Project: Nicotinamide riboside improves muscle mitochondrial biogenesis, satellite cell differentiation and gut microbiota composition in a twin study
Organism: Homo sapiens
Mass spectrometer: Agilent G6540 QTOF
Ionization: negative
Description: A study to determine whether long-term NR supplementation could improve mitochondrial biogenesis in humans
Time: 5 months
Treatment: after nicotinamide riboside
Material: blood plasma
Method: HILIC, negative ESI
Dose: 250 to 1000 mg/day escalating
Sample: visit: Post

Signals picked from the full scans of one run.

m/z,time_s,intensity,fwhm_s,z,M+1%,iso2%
577.000,94,1.5e3,3,-,-,-
894.999,95,1.2e3,29,-,-,-
524.279,96,1.4e3,3,-,-,-
334.987,97,1.5e3,5,-,-,-
500.277,97,1.4e3,3,-,-,-
236.981,98,1.3e3,15,-,-,-
843.004,98,1.2e3,12,-,-,-
490.987,99,1.5e3,8,-,-,-
897.006,99,1.2e3,9,-,-,-
252.988,99,1.2e3,13,-,-,-
364.989,100,1.6e3,7,-,-,-
362.990,101,1.7e3,25,-,-,-
732.999,102,1.6e3,43,-,-,-
933.004,102,1.3e3,33,-,-,-
590.990,103,1.7e3,13,-,-,-
498.991,103,1.6e3,11,-,-,-
286.980,103,1.2e3,6,-,-,-
939.003,103,1.3e3,78,-,-,-
342.990,104,1.5e3,6,-,-,-
476.278,104,1.4e3,4,-,-,-
543.000,104,1.3e3,4,-,-,-
410.988,105,1.6e3,8,-,-,-
291.007,105,1.6e3,9,-,-,-
677.003,105,1.4e3,4,-,-,-
965.003,105,1.2e3,100,-,-,-
612.988,106,1.6e3,5,-,-,-
871.008,106,1.1e3,10,-,-,-
316.987,106,1.5e3,7,-,-,-
745.000,106,1.3e3,8,-,-,-
274.989,107,1.6e3,23,-,-,-
679.002,107,1.4e3,7,-,-,-
252.991,109,1.3e3,6,-,-,-
468.988,111,1.6e3,9,-,-,-
197.067,111,1.5e3,4,-,-,-
633.003,111,1.4e3,4,-,-,-
704.999,111,1.4e3,32,-,-,-
254.988,111,1.3e3,17,-,-,-
886.999,111,1.2e3,28,-,-,-
87.009,112,1.6e3,6,-,-,-
240.989,112,1.4e3,6,-,-,-
803.000,112,1.3e3,24,-,-,-
774.991,112,1.2e3,13,-,-,-
560.991,112,1.7e3,9,-,-,-
833.003,112,1.5e3,62,-,-,-
760.999,112,1.5e3,72,-,-,-
881.001,112,1.3e3,48,-,-,-
798.989,112,1.2e3,5,-,-,-
901.002,114,1.6e3,97,-,-,-
815.000,114,1.2e3,24,-,-,-
742.999,116,1.4e3,31,-,-,-
688.990,116,1.4e3,7,-,-,-
855.000,116,1.3e3,9,-,-,-
935.004,116,1.1e3,63,-,-,-
917.004,116,1.3e3,77,-,-,-
863.001,117,1.3e3,17,-,-,-
871.002,117,1.2e3,29,-,-,-
330.981,117,1.2e3,6,-,-,-
270.985,117,1.2e3,7,-,-,-
1071.006,118,1.1e3,23,-,-,-
682.999,119,1.6e3,29,-,-,-
699.002,119,1.6e3,4,-,-,-
526.990,119,1.6e3,12,-,-,-
292.990,119,1.5e3,11,-,-,-
236.982,119,1.3e3,23,-,-,-
444.987,120,1.5e3,13,-,-,-
386.988,120,1.6e3,8,-,-,-
316.988,120,1.6e3,23,-,-,-
561.000,120,1.4e3,8,-,-,-
157.037,121,1.6e3,4,-,-,-
262.991,121,1.5e3,12,-,-,-
286.985,121,1.2e3,5,-,-,-
480.988,122,1.7e3,10,-,-,-
181.037,122,1.5e3,4,-,-,-
744.999,122,1.6e3,32,-,-,-
796.999,122,1.4e3,86,-,-,-
863.001,123,1.3e3,68,-,-,-
855.002,123,1.2e3,56,-,-,-
843.000,123,1.4e3,53,-,-,-
637.000,124,1.5e3,9,-,-,-
859.003,124,1.3e3,26,-,-,-
909.000,124,1.1e3,40,-,-,-
278.988,125,1.3e3,7,-,-,-
290.999,125,1.3e3,10,-,-,-
875.005,125,1.2e3,3,-,-,-
240.987,126,1.2e3,6,-,-,-
921.003,127,1.2e3,82,-,-,-
362.988,127,1.4e3,7,-,-,-
703.000,128,1.4e3,18,1,48,-
330.989,128,1.7e3,15,-,-,-
474.988,128,1.5e3,9,-,-,-
825.001,129,1.5e3,23,-,-,-
736.991,130,1.2e3,9,-,-,-
931.003,130,1.2e3,45,-,-,-
723.004,130,1.2e3,7,-,-,-
366.988,131,1.7e3,10,-,-,-
869.005,131,1.2e3,7,-,-,-
286.985,131,1.4e3,7,-,-,-
645.001,132,1.7e3,10,-,-,-
394.987,132,1.7e3,31,-,-,-
534.989,132,1.6e3,4,-,-,-
